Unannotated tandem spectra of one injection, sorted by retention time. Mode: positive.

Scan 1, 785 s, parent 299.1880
mz:
69.069 83.079 183.083 197.093 197.128 198.103 211.114 212.112 225.127 226.134 237.167 238.137 239.143 240.152 252.151 256.154 281.191 282.193
norm. int.:
0.11 0.06 0.06 0.17 0.06 0.07 0.14 0.07 0.31 0.12 0.07 0.12 0.54 0.07 0.10 0.11 1.00 0.33

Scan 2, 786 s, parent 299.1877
mz:
183.079 195.074 196.087 197.099 211.111 213.120 223.105 224.149 225.128 226.132 227.118 238.138 239.145 240.147 253.156 266.165 281.191 282.196
norm. int.:
0.09 0.07 0.07 0.08 0.17 0.06 0.06 0.06 0.24 0.09 0.07 0.21 0.45 0.08 0.06 0.06 1.00 0.22

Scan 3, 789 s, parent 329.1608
mz:
83.084 109.100 163.075 209.096 211.111 213.090 215.111 227.103 229.083 239.099 243.103 244.106 255.100 257.115 258.118 269.154 313.178 314.184
norm. int.:
0.20 0.22 0.24 0.17 0.11 0.50 0.12 0.22 0.11 0.12 0.14 0.10 0.11 0.26 0.27 0.25 1.00 0.13

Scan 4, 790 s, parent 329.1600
mz:
69.071 109.102 161.054 163.077 197.101 201.095 205.083 209.094 213.089 227.108 257.114 258.122 269.150 271.179 278.122 283.148 313.179 314.186
norm. int.:
0.11 0.15 0.13 0.19 0.09 0.11 0.09 0.20 0.53 0.26 0.50 0.17 0.33 0.09 0.09 0.10 1.00 0.19

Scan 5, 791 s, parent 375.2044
mz:
67.055 83.048 95.052 113.097 191.100 191.137 201.130 275.195 287.218 293.182 293.251 302.193 303.237 315.202
norm. int.:
0.42 0.98 0.83 0.55 0.51 0.50 1.00 0.54 0.43 0.69 0.39 0.53 0.38 0.44

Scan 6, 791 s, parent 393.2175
mz:
95.049 107.085 119.086 123.116 133.102 173.134 175.150 178.088 191.144 192.152 193.151 201.127 219.142 251.173 297.169 302.173 376.257 377.253
norm. int.:
0.08 0.06 0.08 0.07 0.10 0.05 0.07 0.05 0.16 0.05 0.05 0.16 0.18 0.06 0.22 0.08 1.00 0.26

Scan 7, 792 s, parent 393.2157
mz:
83.054 95.050 99.040 133.098 141.051 173.131 174.135 175.150 191.144 201.129 209.153 219.137 237.146 251.158 255.162 297.173 376.257 377.251
norm. int.:
0.05 0.09 0.05 0.23 0.06 0.11 0.07 0.07 0.37 0.32 0.08 0.33 0.06 0.05 0.13 0.20 1.00 0.40

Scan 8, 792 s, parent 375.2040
mz:
67.052 83.049 95.050 96.050 119.086 175.147 177.130 191.144 201.127 202.131 209.123 238.156 292.196 293.186 297.187 302.198 315.196 316.202
norm. int.:
0.19 0.33 1.00 0.15 0.09 0.18 0.09 0.12 0.58 0.11 0.08 0.09 0.08 0.13 0.10 0.10 0.22 0.09

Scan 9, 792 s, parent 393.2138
mz:
83.049 95.049 119.084 123.117 133.103 141.055 175.148 191.143 192.140 201.130 219.137 220.143 251.163 255.159 297.172 298.165 376.259 377.264
norm. int.:
0.12 0.40 0.14 0.12 0.15 0.15 0.23 0.48 0.16 0.40 0.50 0.13 0.16 0.23 0.41 0.14 1.00 0.25

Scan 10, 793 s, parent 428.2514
mz:
95.049 95.087 113.098 133.104 175.148 191.143 201.129 202.131 203.142 219.140 237.151 269.191 287.196 297.174 315.193 333.205 375.212 376.233
norm. int.:
0.45 0.14 0.39 0.18 0.33 0.48 1.00 0.20 0.18 0.32 0.28 0.19 0.14 0.66 0.48 0.20 0.35 0.11

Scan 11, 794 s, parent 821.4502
mz:
95.045 113.097 175.157 201.127 231.138 237.146 297.175 297.248 298.185 309.172 315.192 333.205 334.204 357.204 375.214 376.219 393.225 394.242
norm. int.:
0.08 0.20 0.13 0.10 0.08 0.08 0.45 0.07 0.09 0.17 0.18 0.18 0.07 0.26 1.00 0.23 0.51 0.11

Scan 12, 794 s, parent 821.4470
mz:
113.096 175.146 201.123 205.159 263.166 297.169 297.268 298.169 309.170 315.188 323.187 333.210 334.214 357.204 375.215 376.216 393.229 394.229
norm. int.:
0.19 0.12 0.07 0.05 0.05 0.44 0.05 0.09 0.18 0.27 0.05 0.21 0.05 0.18 1.00 0.14 0.37 0.13

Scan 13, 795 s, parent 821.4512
mz:
113.097 175.152 201.126 251.160 255.156 297.177 298.176 309.173 315.199 316.196 333.206 334.200 357.210 358.210 375.217 376.218 393.225 394.232
norm. int.:
0.16 0.08 0.14 0.07 0.07 0.49 0.10 0.12 0.17 0.07 0.18 0.10 0.13 0.08 1.00 0.14 0.52 0.12

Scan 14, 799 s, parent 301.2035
mz:
69.070 81.069 147.078 159.081 161.096 171.079 173.095 175.110 185.096 199.111 201.126 213.126 215.145 227.142 228.147 241.159 283.204 284.215
norm. int.:
0.19 0.27 0.16 0.34 0.28 0.26 0.72 0.64 0.73 0.31 0.18 0.34 0.42 1.00 0.23 0.22 0.69 0.19

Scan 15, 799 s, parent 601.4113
mz:
147.076 173.091 213.127 215.141 225.129 227.141 241.156 245.162 269.187 281.188 283.202 297.224 299.204 565.404 566.399 583.415 584.414 585.407
norm. int.:
0.12 0.14 0.09 0.10 0.09 0.10 0.09 0.10 0.08 0.09 0.11 0.14 0.12 0.65 0.21 1.00 0.37 0.18

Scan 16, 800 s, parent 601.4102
mz:
159.086 161.096 173.094 175.112 213.129 227.141 229.159 241.157 245.155 281.184 283.202 297.220 299.198 565.415 566.409 583.415 584.415 585.416
norm. int.:
0.07 0.07 0.12 0.14 0.08 0.11 0.10 0.10 0.09 0.09 0.08 0.18 0.13 0.35 0.15 1.00 0.45 0.14

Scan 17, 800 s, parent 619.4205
mz:
161.097 173.094 215.144 227.141 229.162 241.159 245.153 281.192 283.206 284.205 299.198 301.214 565.398 566.409 583.414 584.417 601.424 602.428
norm. int.:
0.12 0.12 0.13 0.39 0.12 0.11 0.23 0.16 0.73 0.15 0.12 0.18 0.54 0.27 1.00 0.44 0.22 0.14

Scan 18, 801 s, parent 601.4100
mz:
161.095 173.096 175.110 213.128 215.142 227.141 229.154 241.162 245.155 281.194 283.205 297.222 299.204 565.403 566.405 583.416 584.421 585.412
norm. int.:
0.13 0.09 0.09 0.07 0.09 0.13 0.16 0.08 0.10 0.16 0.07 0.20 0.14 0.51 0.27 1.00 0.52 0.11

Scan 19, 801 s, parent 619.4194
mz:
161.096 175.111 213.124 215.142 227.140 229.158 245.152 281.189 283.203 284.206 297.220 301.213 565.401 566.403 583.410 584.415 601.424 602.434
norm. int.:
0.13 0.19 0.13 0.21 0.45 0.16 0.29 0.18 0.85 0.16 0.18 0.16 0.58 0.28 1.00 0.45 0.26 0.17

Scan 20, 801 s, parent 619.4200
mz:
161.094 173.098 213.126 215.143 227.144 229.158 245.155 269.192 281.189 283.205 284.207 297.218 301.216 565.401 566.400 583.412 584.414 601.420
norm. int.:
0.12 0.14 0.12 0.13 0.34 0.13 0.23 0.12 0.16 0.60 0.15 0.12 0.15 0.48 0.24 1.00 0.46 0.22

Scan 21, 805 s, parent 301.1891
mz:
69.070 81.069 121.065 147.083 159.080 161.096 171.080 173.095 175.112 185.096 199.111 201.127 213.128 215.143 227.143 228.145 241.160 283.205
norm. int.:
0.15 0.18 0.22 0.17 0.35 0.28 0.24 0.55 0.66 0.68 0.29 0.19 0.35 0.42 1.00 0.23 0.15 0.60

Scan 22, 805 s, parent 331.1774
mz:
69.069 109.101 187.075 197.092 205.085 211.130 217.087 217.139 225.093 229.086 231.103 243.101 244.107 257.119 261.113 295.168 313.177 314.184
norm. int.:
0.22 0.86 0.22 0.26 0.30 0.21 0.15 0.17 0.21 0.41 0.23 0.31 0.16 0.39 0.33 0.17 1.00 0.24

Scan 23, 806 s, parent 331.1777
mz:
69.070 83.086 109.101 159.081 197.094 205.088 217.091 225.091 229.086 231.096 239.107 243.102 244.110 257.122 261.113 295.169 313.178 314.181
norm. int.:
0.28 0.34 0.81 0.19 0.19 0.26 0.21 0.30 0.42 0.18 0.20 0.45 0.21 0.26 0.35 0.26 1.00 0.22

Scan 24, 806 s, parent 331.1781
mz:
69.069 95.085 109.100 171.082 197.096 205.086 211.075 211.111 225.091 229.086 231.108 243.101 257.117 261.114 295.170 298.153 313.182 314.181
norm. int.:
0.14 0.17 0.71 0.15 0.15 0.28 0.13 0.16 0.17 0.36 0.14 0.31 0.35 0.31 0.14 0.14 1.00 0.33

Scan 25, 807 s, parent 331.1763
mz:
67.055 83.085 95.085 109.102 187.075 197.094 205.084 211.107 217.086 225.094 228.077 229.083 243.107 257.120 261.111 295.167 313.180 314.184
norm. int.:
0.15 0.25 0.24 0.72 0.18 0.15 0.26 0.19 0.29 0.18 0.26 0.58 0.30 0.23 0.26 0.15 1.00 0.30

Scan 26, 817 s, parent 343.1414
mz:
83.012 95.083 211.066 213.090 227.077 231.063 241.090 243.065 244.069 245.080 246.083 257.080 264.115 265.125 269.075 279.144 307.134 325.138
norm. int.:
0.11 0.24 0.09 0.11 0.17 0.30 0.12 0.27 0.34 1.00 0.12 0.34 0.08 0.12 0.11 0.14 0.16 0.26

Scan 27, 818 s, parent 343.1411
mz:
81.068 83.012 95.085 227.070 229.080 231.065 241.092 243.065 244.071 245.081 246.082 256.073 257.084 265.121 279.135 307.134 325.142 326.146
norm. int.:
0.09 0.13 0.24 0.11 0.08 0.31 0.15 0.21 0.37 1.00 0.25 0.08 0.29 0.09 0.25 0.11 0.29 0.09

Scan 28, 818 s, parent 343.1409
mz:
81.069 83.013 95.087 217.084 227.067 228.082 231.065 241.087 243.065 244.070 245.080 246.083 257.083 269.081 279.133 307.130 325.140 326.146
norm. int.:
0.11 0.16 0.36 0.07 0.11 0.08 0.39 0.15 0.29 0.41 1.00 0.10 0.37 0.10 0.12 0.16 0.21 0.06

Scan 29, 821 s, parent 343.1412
mz:
81.068 83.013 85.064 95.086 227.070 231.065 241.086 243.066 244.072 245.080 246.083 257.081 258.086 265.120 269.081 279.136 307.132 325.140
norm. int.:
0.09 0.16 0.09 0.26 0.09 0.31 0.10 0.28 0.44 1.00 0.17 0.38 0.08 0.07 0.09 0.14 0.19 0.25

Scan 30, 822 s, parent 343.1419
mz:
81.071 83.011 95.086 213.090 217.081 227.072 231.065 241.084 243.066 244.072 245.081 246.083 257.082 265.122 269.082 279.137 307.129 325.141
norm. int.:
0.06 0.12 0.30 0.07 0.08 0.13 0.28 0.14 0.25 0.42 1.00 0.14 0.24 0.07 0.10 0.14 0.17 0.21

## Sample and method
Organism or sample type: Eremophila duttonii
Instrument: micrOTOF-Q II
Sample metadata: material: leaf extract; setting: eremean; phylogenetic clade: h
Project: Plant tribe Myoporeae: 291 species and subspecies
